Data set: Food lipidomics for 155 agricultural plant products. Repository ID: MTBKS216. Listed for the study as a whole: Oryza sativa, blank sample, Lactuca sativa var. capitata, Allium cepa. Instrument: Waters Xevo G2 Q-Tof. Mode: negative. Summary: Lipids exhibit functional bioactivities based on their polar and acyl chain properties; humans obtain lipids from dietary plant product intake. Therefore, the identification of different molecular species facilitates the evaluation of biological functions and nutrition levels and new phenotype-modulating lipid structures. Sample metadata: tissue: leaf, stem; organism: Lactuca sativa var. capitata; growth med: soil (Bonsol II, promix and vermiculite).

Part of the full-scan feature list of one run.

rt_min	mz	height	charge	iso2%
14.36	141.871	2.2e2	-	-
14.36	278.740	1.8e2	-	-
14.36	189.856	2.5e2	-	-
14.38	174.954	3.9e2	-	-
14.38	228.979	3.1e2	-	-
14.38	214.885	2.9e2	-	-
14.39	176.844	6.2e2	-	-
14.39	276.736	1.9e2	-	-
14.40	134.865	6.5e2	-	-
14.41	132.863	7.0e2	-	-
14.42	141.867	4.7e2	-	-
14.42	166.901	1.6e2	-	-
14.43	144.878	1.9e2	-	-
14.44	671.483	3.1e2	-	-
14.44	256.956	1.8e2	-	-
14.46	228.973	2.8e2	-	-
14.46	162.838	3.2e2	-	-
